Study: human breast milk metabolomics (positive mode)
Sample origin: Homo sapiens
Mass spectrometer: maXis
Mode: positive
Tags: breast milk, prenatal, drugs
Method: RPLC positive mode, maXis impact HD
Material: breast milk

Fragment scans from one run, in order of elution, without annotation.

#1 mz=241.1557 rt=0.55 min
241.1542|100
158.9771|16
182.0700|15
224.9780|13
116.9868|12
132.9601|12
196.0963|12
97.0282|12
147.0319|12
136.0743|11
164.9889|11
145.1035|11
130.9798|11
167.0909|11
174.9989|11
134.1035|10
175.0962|10
182.1172|10

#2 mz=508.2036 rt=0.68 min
120.0810|100
166.0869|80
149.0597|15
121.0831|11
103.0529|9
131.0490|7
167.0901|7
435.0468|6
365.1041|5
261.0186|4
91.0588|4
85.0294|4
107.0492|4
151.0635|4
309.9286|3
104.0552|3
281.0465|3
304.1917|3

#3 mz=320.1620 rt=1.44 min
155.0254|100
228.0793|45
196.0546|32
127.0308|30
157.0252|22
185.0364|20
230.0805|20
139.0325|16
198.0507|15
156.0314|13
155.0513|12
162.0974|11
216.0574|11
91.0531|11
121.0689|11
320.1609|11
129.0297|10
169.9161|10

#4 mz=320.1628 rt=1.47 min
155.0259|100
157.0245|49
228.0815|49
127.0297|28
230.0742|26
196.0535|20
320.1609|16
119.0499|16
120.0591|14
141.0138|14
194.0341|14
132.0558|13
198.0485|13
156.0306|13
229.0780|12
91.0540|12
228.1223|10
106.0744|10

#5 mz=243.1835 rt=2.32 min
102.0913|100
123.1168|30
103.0948|18
128.1082|14
84.0802|11
184.1718|8
95.0849|7
124.1174|7
79.0596|6
125.0625|4
85.0623|4
115.0584|4
93.0714|4
185.1805|3
94.8901|3

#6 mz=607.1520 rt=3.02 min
301.0725|100
302.0775|15
329.0675|13
319.0825|6
226.0305|4
523.7696|3
169.1321|3

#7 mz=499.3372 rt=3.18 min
198.1498|100
102.0906|58
499.3392|25
100.0753|22
199.1532|14
259.9468|9
84.0460|9
125.1246|9
192.1116|8
90.9771|8
109.0866|8
102.1361|7
273.9830|7
294.9572|7
307.0027|7
160.1193|7
197.9634|7
400.4810|7

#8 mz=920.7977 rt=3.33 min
319.1707|100
789.9938|95
688.4100|92
590.3521|87
684.8629|86
157.1376|83
533.9177|81
503.7653|80
110.0709|77
759.4202|75
227.0907|73
805.7539|71
758.8232|70
729.8427|68
694.7877|67
920.8071|67
237.1356|65
132.9870|64

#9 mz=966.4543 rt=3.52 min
326.1708|100
310.1745|66
213.0888|65
540.2673|52
655.3276|50
231.0993|49
312.1552|49
195.0815|40
308.1601|39
673.3389|39
298.1727|39
439.2174|39
413.2044|38
344.1822|38
185.0979|37
203.1021|36
742.3657|36
541.2661|35

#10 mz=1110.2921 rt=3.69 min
286.1775|100
211.1443|18
287.1756|18
183.1498|17
191.1198|9
219.1177|9
288.1848|7
120.0825|7
268.1677|5
386.2484|5
774.6980|5
946.3285|5
102.0535|5
102.9168|4
1052.6681|4
981.9598|4
1083.4148|4
212.1518|4

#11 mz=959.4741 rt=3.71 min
286.1768|100
183.1506|37
287.1801|21
211.1453|18
272.1738|10
212.1455|8
385.2412|5
189.1248|5
858.9072|5
226.1229|5
672.3237|4
288.1831|4
858.3997|4
184.1497|4
256.1666|4
252.1379|3

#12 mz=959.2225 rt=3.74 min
286.1769|100
211.1452|28
183.1494|28
287.1787|21
189.1257|11
171.1128|9
858.9106|7
385.2465|6
858.4011|5
184.1550|4
212.1479|4
86.0963|3
859.3912|3
102.0558|3
284.1609|3
